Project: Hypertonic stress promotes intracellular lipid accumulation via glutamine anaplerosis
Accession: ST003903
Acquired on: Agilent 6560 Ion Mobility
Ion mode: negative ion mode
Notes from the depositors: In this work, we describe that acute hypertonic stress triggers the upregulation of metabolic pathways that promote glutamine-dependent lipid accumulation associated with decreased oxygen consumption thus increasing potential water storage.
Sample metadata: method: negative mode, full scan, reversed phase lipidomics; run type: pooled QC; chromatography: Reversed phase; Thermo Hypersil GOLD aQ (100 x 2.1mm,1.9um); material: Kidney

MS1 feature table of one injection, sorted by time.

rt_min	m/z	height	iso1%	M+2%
11.86	839.0510	8.8e3	-	-
11.86	959.0627	8.0e3	-	-
11.86	186.9996	7.9e3	-	-
11.87	415.0139	1.2e4	-	-
11.87	601.0300	1.1e4	-	-
11.87	453.0150	1.1e4	-	-
11.87	411.0117	1.0e4	-	-
11.87	607.0323	1.0e4	-	-
11.87	765.0449	1.0e4	-	-
11.87	336.9996	9.9e3	-	-
11.87	254.9875	9.8e3	-	-
11.87	699.0393	9.7e3	-	-
11.87	327.0050	9.0e3	-	-
11.87	724.4954	8.6e3	-	-
11.87	1194.9228	8.4e3	-	-
11.87	907.0571	8.4e3	-	-
11.87	369.0339	8.1e3	-	-
11.87	923.0591	7.9e3	-	-
11.89	839.5057	1.8e4	46	-
11.89	497.0211	1.2e4	-	-
11.89	569.0271	1.1e4	-	-
11.89	551.0269	1.1e4	-	-
11.89	274.9990	1.1e4	-	-
11.89	385.0113	1.1e4	-	-
11.89	651.0344	1.0e4	-	-
11.89	687.0384	1.0e4	-	-
11.89	740.5255	8.7e3	-	-
11.89	831.0515	8.7e3	-	-
11.89	244.9850	8.3e3	-	-
11.89	255.0047	8.0e3	-	-
11.89	953.0608	7.7e3	-	-
11.91	571.0282	9.0e3	-	-
11.91	220.9862	8.2e3	-	-
11.91	895.0572	7.8e3	-	-
11.91	815.5081	7.8e3	-	-
11.92	427.0153	1.1e4	-	-
11.92	849.0519	8.9e3	-	-
11.92	827.0505	8.6e3	-	-
11.92	855.0512	8.6e3	-	-
11.92	1601.0871	8.6e3	-	-
11.92	608.5691	8.4e3	-	-
11.92	931.0597	7.8e3	-	-
11.94	1577.0825	1.1e4	94	-
11.94	644.4659	1.0e4	-	-
11.94	353.0070	1.0e4	-	-
11.94	811.0504	9.0e3	-	-
11.96	896.5521	2.6e4	82	34
11.96	563.5401	2.1e4	38	-
11.96	1634.1178	1.7e4	105	-
11.96	1658.1260	1.4e4	73	62
11.96	1603.0947	1.4e4	82	-
11.96	853.0529	8.7e3	-	-
11.96	879.0554	8.7e3	-	-
11.96	947.0584	8.4e3	-	-
11.96	1553.0810	8.3e3	-	-
11.96	230.9960	7.8e3	-	-
11.97	918.5473	2.2e4	55	-
11.99	778.5526	9.6e3	-	-
11.99	883.0552	9.0e3	-	-
11.99	801.0492	8.8e3	-	-
12.01	700.4932	1.7e4	47	-
12.01	739.5128	1.5e4	-	-
12.01	822.5314	9.1e3	-	-
12.02	696.4969	2.6e4	53	-
12.02	280.9983	1.1e4	-	-
12.02	789.0469	1.0e4	-	-
12.02	1605.1070	9.9e3	106	81
12.02	403.0110	8.6e3	-	-
12.02	869.0537	8.6e3	-	-
12.02	1569.0821	7.8e3	-	-
12.04	508.4771	1.4e4	-	-
12.04	830.5011	1.4e4	-	-
12.04	944.5626	1.2e4	-	-
12.06	895.5689	2.5e4	-	-
12.06	841.5217	2.3e4	-	-
12.06	743.0424	9.7e3	-	-
12.06	646.4808	8.9e3	-	-
12.06	1537.0588	8.5e3	90	-
12.06	315.0046	8.2e3	-	-
12.07	835.5633	1.8e4	-	-
12.07	937.5436	1.0e4	-	-
12.07	769.0456	1.0e4	-	-
12.07	1529.0800	9.4e3	-	-
12.07	861.0527	8.7e3	-	-
12.11	534.4893	2.1e4	41	-
12.11	1572.1172	1.3e4	88	-
12.11	780.5711	9.3e3	-	-
12.11	1546.1002	8.6e3	86	106
12.11	1570.1063	7.9e3	96	-
12.12	1496.0865	2.5e4	84	42
12.12	1530.0797	2.0e4	87	42
12.12	1611.1051	1.7e4	96	60
12.12	1504.0698	1.6e4	89	-
12.12	1276.0450	1.1e4	91	-
12.12	1627.1006	9.8e3	76	-
12.14	1481.0901	2.1e4	-	-
12.14	1489.0712	1.8e4	73	51
12.14	1541.0987	1.4e4	82	-
12.14	1495.0576	8.6e3	-	-
12.14	1524.1037	8.2e3	-	-
12.14	1651.1022	8.1e3	-	-
12.16	565.5195	9.4e3	-	-
12.16	1503.0694	8.7e3	-	-
12.16	547.0260	8.6e3	-	-
12.16	807.5271	7.8e3	-	-
12.17	637.5754	1.7e4	43	-
12.17	670.4816	1.4e4	-	-
12.17	848.5728	1.3e4	-	-
12.17	902.5911	1.2e4	64	-
12.17	1488.0657	1.2e4	-	-
12.19	1601.0864	2.5e4	75	-
12.19	565.5530	1.1e4	-	-
12.19	473.0135	9.4e3	-	-
12.19	789.0474	9.3e3	-	-
12.19	763.0421	8.0e3	-	-
12.21	822.5637	2.4e4	-	-
12.21	784.5269	2.1e4	-	-
12.21	651.5892	1.1e4	-	-
12.21	437.0154	1.1e4	-	-
12.21	747.0436	1.1e4	-	-
12.21	371.0116	8.9e3	-	-
12.21	254.9877	8.6e3	-	-
12.21	247.0001	8.3e3	-	-
12.21	629.0322	8.2e3	-	-
12.21	843.0523	8.2e3	-	-
12.22	677.6078	1.7e4	51	-
12.22	593.4091	1.5e4	-	-
12.22	391.0081	1.0e4	-	-
12.22	264.9949	8.9e3	-	-
12.22	829.0500	8.9e3	-	-
12.22	1634.0816	8.8e3	110	-
12.22	286.9984	8.6e3	-	-
12.22	623.0354	8.3e3	-	-
12.22	285.0002	8.0e3	-	-
12.22	283.0018	7.9e3	-	-
12.22	806.5881	7.8e3	-	-
12.24	906.6155	1.8e4	51	-
12.24	511.0236	9.4e3	-	-
12.24	743.0416	9.0e3	-	-
12.24	672.4962	8.9e3	-	-
12.24	397.0109	8.7e3	-	-
12.24	663.5929	8.5e3	-	-
12.24	863.0543	8.0e3	-	-
12.24	323.0045	7.9e3	-	-
12.24	449.0178	7.9e3	-	-
12.26	593.5500	2.1e4	46	-
12.26	1555.0951	9.6e3	-	-
12.27	1641.0948	2.2e4	100	-
12.27	1565.0650	2.2e4	96	-
12.27	1667.1097	1.7e4	104	62
12.27	635.5503	1.2e4	-	-
12.27	1581.1095	8.1e3	113	-
12.29	1608.1187	2.6e4	89	63
12.29	1634.1327	1.8e4	101	61
12.29	920.5636	1.6e4	50	-
12.29	673.4846	1.5e4	45	-
12.29	1543.1087	1.0e4	-	-
12.29	896.5622	7.9e3	-	-
12.31	705.5158	1.9e4	43	-
12.31	691.5087	1.3e4	-	-
12.31	1382.8153	9.9e3	77	-
12.32	768.5276	1.2e4	40	-
12.32	1520.0836	9.9e3	108	-
12.32	1445.0481	9.6e3	-	-
12.34	662.4770	1.3e4	-	-
12.34	1546.0899	9.4e3	-	-
12.36	792.5441	1.5e4	-	-
12.36	1547.0949	1.5e4	-	-
12.36	732.4836	1.4e4	-	-
12.36	731.5311	1.2e4	-	-
12.37	849.5653	1.4e4	-	-
12.37	737.5375	1.2e4	-	-
12.37	699.5004	8.8e3	-	-
12.42	1391.0596	2.1e4	80	43
12.44	1538.1079	2.5e4	77	-
12.44	1651.0816	1.3e4	103	66
12.44	1575.0645	9.8e3	96	-
12.45	953.5370	2.6e4	53	20
12.45	722.6179	2.1e4	53	-
12.45	1502.1440	1.3e4	97	-
12.45	1520.2736	1.1e4	93	-
12.45	1573.1475	9.7e3	91	-
12.47	1522.0783	2.3e4	98	-
12.47	1417.0747	1.7e4	84	42
12.47	850.6159	1.7e4	52	-
12.47	1601.0666	1.2e4	115	-
12.49	698.5570	2.6e4	47	-
12.49	1564.1198	1.8e4	84	-
12.49	675.5352	1.8e4	57	-
12.49	1512.0620	1.4e4	93	56
12.49	1583.0591	1.1e4	-	-
12.49	848.5477	9.2e3	-	-
12.49	1599.1810	8.6e3	91	-
12.50	1567.0865	2.3e4	90	-
12.50	1462.0289	1.8e4	97	-
12.50	1475.0877	1.5e4	123	-
12.52	1609.0694	1.7e4	124	-
12.52	1520.0548	1.5e4	119	-
12.52	782.5120	1.2e4	-	-
12.54	798.5587	2.2e4	-	-
12.54	1636.0895	1.2e4	-	-
12.54	1577.0799	1.2e4	-	-
12.55	721.5020	1.7e4	-	-
12.55	1271.0161	1.7e4	68	-
12.55	585.4844	1.1e4	-	-
12.55	1603.1013	1.0e4	-	-
12.57	797.5343	2.1e4	-	-
12.57	522.4892	2.0e4	40	-
12.57	1420.0410	1.5e4	92	49
12.57	840.5171	9.9e3	-	-
12.59	815.5059	2.1e4	-	-
12.59	929.5370	1.5e4	54	-
12.60	743.5418	2.2e4	-	-
12.60	661.5574	1.8e4	-	-
12.60	1653.1263	8.0e3	120	81
12.62	904.5775	1.4e4	72	-
12.62	649.5596	1.1e4	-	-
12.64	1464.0418	1.4e4	-	-
12.64	821.5668	8.7e3	-	-
12.65	1524.0862	1.5e4	-	-
12.65	726.5106	1.4e4	49	-
12.65	765.0431	7.8e3	-	-
12.67	1566.1196	1.5e4	82	-
12.67	1557.1111	1.4e4	-	-
12.67	1549.0960	9.0e3	-	-
12.67	751.0451	7.7e3	-	-
12.69	239.0594	2.5e4	-	-
12.69	744.5375	2.0e4	-	-
12.69	313.0782	1.8e4	-	-
12.69	841.5222	1.2e4	-	-
12.69	930.5686	9.3e3	-	-
12.69	339.0077	8.1e3	-	-
12.69	363.0083	8.0e3	-	-
12.69	697.0385	7.9e3	-	-
12.70	834.5285	1.4e4	-	-
12.70	842.5300	1.3e4	-	-
12.70	1647.1368	8.8e3	-	-
12.70	639.0349	8.8e3	-	-
12.70	469.0192	8.5e3	-	-
12.70	507.0197	8.3e3	-	-
12.70	457.0155	8.2e3	-	-
12.70	773.0457	8.2e3	-	-
12.70	307.0034	8.2e3	-	-
12.70	593.0303	8.1e3	-	-
12.70	839.0514	8.0e3	-	-
12.70	779.0454	8.0e3	-	-
12.70	557.0269	8.0e3	-	-
12.70	505.0183	7.9e3	-	-
12.70	611.0311	7.8e3	-	-
12.70	331.0014	7.8e3	-	-
12.72	782.4974	2.5e4	49	-
12.72	896.5645	2.4e4	-	-
12.72	732.5150	1.9e4	46	-
12.72	832.5126	1.1e4	67	-
12.72	493.0187	8.6e3	-	-
12.72	475.0192	8.3e3	-	-
12.72	399.0100	8.3e3	-	-
12.72	357.0058	8.2e3	-	-
12.72	579.0281	8.1e3	-	-
12.72	281.0003	8.0e3	-	-
12.72	341.0051	8.0e3	-	-
12.72	551.0250	8.0e3	-	-
12.72	401.0080	7.9e3	-	-
12.72	671.0381	7.9e3	-	-
12.72	465.0176	7.8e3	-	-
12.72	474.2858	7.7e3	-	-
12.72	555.0236	7.7e3	-	-
12.74	1518.0819	1.9e4	104	61
12.74	1544.1015	1.7e4	101	56
12.74	607.5660	1.4e4	-	-
12.74	594.5114	1.2e4	-	-
12.74	1612.1344	1.2e4	-	-
12.74	1492.0676	1.1e4	105	-
12.74	433.0135	9.7e3	-	-
12.74	647.5976	9.5e3	-	-
12.74	301.0045	8.4e3	-	-
12.74	477.0198	8.1e3	-	-
12.74	319.0022	7.8e3	-	-
12.74	629.0332	7.7e3	-	-
12.74	369.0032	7.7e3	-	-
12.75	665.6073	2.4e4	47	-
12.75	770.5357	2.0e4	56	-
12.75	1570.1260	1.8e4	-	-
12.75	758.5264	1.5e4	53	-
12.75	612.5210	1.5e4	50	-
12.75	665.5535	1.3e4	69	-
12.75	735.6504	9.0e3	-	-
12.75	589.5560	8.6e3	-	-
12.75	519.0225	8.3e3	-	-
12.75	569.0275	7.9e3	-	-
12.77	1526.0987	1.1e4	-	-
12.77	1552.0918	9.2e3	100	-
12.77	662.5605	8.8e3	-	-
12.77	1578.1002	8.3e3	-	-
12.77	725.0428	7.8e3	-	-
12.77	1628.1274	7.8e3	110	-
12.79	367.3581	1.7e4	-	-
12.80	1541.1251	1.8e4	-	-
12.80	1454.0653	1.8e4	93	47
12.82	1589.1799	2.3e4	93	-
12.82	1488.0782	2.2e4	99	88
12.82	1511.0583	1.5e4	-	-
12.84	1484.0381	1.6e4	96	58
12.84	1618.1950	1.0e4	86	-
12.85	795.5891	1.8e4	-	-
12.85	1427.0977	1.5e4	84	49
12.85	833.5757	1.2e4	-	-
12.87	1527.1418	2.3e4	102	-
12.87	1583.1754	1.8e4	-	-
12.87	1433.0701	1.6e4	87	46
12.87	1487.1268	1.1e4	-	-
12.87	1525.0900	1.1e4	-	-
12.87	1412.0492	7.8e3	87	-
12.89	1462.1533	2.6e4	89	41
12.89	708.5453	2.1e4	-	-
12.89	1438.0590	1.4e4	89	-
12.90	1611.0858	2.4e4	99	-
12.90	1495.1098	1.7e4	-	-
12.90	1465.0736	1.3e4	-	-
12.90	1637.1042	1.1e4	95	-
12.90	1459.0872	8.9e3	103	-
12.92	1500.0900	2.1e4	-	-
12.92	1585.0744	1.7e4	102	-
12.92	1631.1861	1.4e4	-	-
12.92	1396.0174	1.0e4	95	-
12.94	1422.0339	1.1e4	89	102
12.94	1620.1248	8.6e3	-	-
12.94	858.5432	8.6e3	-	-
12.95	929.5373	1.9e4	49	-
12.95	1491.0928	1.7e4	-	-
12.95	1569.1619	1.6e4	134	-
12.95	1624.1656	1.0e4	78	-
12.97	1542.1257	2.3e4	-	-
12.97	1629.1297	1.8e4	98	-
12.97	1584.1530	1.7e4	104	71
12.97	1558.1433	1.7e4	104	-
12.97	663.6245	1.2e4	48	-
12.97	1568.1630	9.5e3	-	-
12.97	1512.0739	9.3e3	-	-
12.97	874.5776	8.1e3	-	-
12.99	1451.0891	1.3e4	-	-
12.99	1497.1060	1.1e4	-	-
13.00	1466.0920	2.5e4	94	-
13.00	1580.1469	2.2e4	-	-
13.00	1440.0766	2.2e4	88	-
13.00	1632.1901	2.0e4	92	58
13.00	1596.1526	1.6e4	97	-
13.00	824.5532	1.5e4	-	-
13.00	1450.0625	1.4e4	-	-
13.00	1553.1068	8.4e3	-	-
13.02	661.6135	2.1e4	43	-
13.02	1490.1314	1.2e4	-	-
13.02	1622.1669	1.2e4	-	-
13.04	1505.1340	2.1e4	-	-
13.04	1489.1471	1.1e4	-	-
13.04	1262.0407	1.1e4	101	-
13.04	612.5215	8.6e3	-	-
13.05	1515.1633	1.8e4	97	-
13.05	1288.0549	1.3e4	75	-
13.05	1452.0948	1.3e4	87	-
13.05	594.5123	1.2e4	-	-
13.05	687.4983	1.0e4	-	-
13.07	1557.1599	2.5e4	-	-
13.07	1300.0748	1.1e4	89	-
13.09	1454.1111	2.3e4	87	46
13.09	1390.0640	1.4e4	86	84
13.09	883.5956	1.4e4	-	-
13.09	323.0090	8.5e3	-	-
13.09	1429.0996	7.7e3	-	-
13.10	1655.1360	2.2e4	98	62
13.10	1681.1574	2.0e4	107	57
13.10	850.5928	1.5e4	55	-
13.10	1563.0910	1.1e4	81	-
13.12	1671.1397	2.6e4	106	66
13.12	1603.1163	1.9e4	96	-
13.12	1458.0899	1.7e4	83	46
13.12	1416.0778	1.6e4	89	70
13.12	1587.1001	1.4e4	95	86
13.12	808.5132	1.2e4	61	-
13.12	185.0277	8.2e3	-	-
13.12	1659.1430	7.9e3	88	-
13.14	1697.1553	1.6e4	105	-
13.14	649.6125	1.6e4	44	-
13.14	1649.0897	9.1e3	93	-
13.14	1675.1167	8.1e3	-	-
13.15	1631.1418	2.6e4	91	-
13.15	1637.1005	1.7e4	101	91
13.17	832.5731	2.5e4	50	-
13.17	663.6204	8.7e3	-	-
13.17	513.0225	8.2e3	-	-
13.17	601.0300	7.9e3	-	-
13.17	725.0421	7.9e3	-	-
13.17	474.2855	7.7e3	-	-
13.18	835.5906	2.4e4	-	-
13.18	605.5874	1.9e4	47	-
13.18	679.6233	1.8e4	47	-
13.18	693.6379	1.4e4	52	-
13.18	915.6486	8.4e3	-	-
13.18	721.6359	7.7e3	-	-
13.18	319.0015	7.7e3	-	-
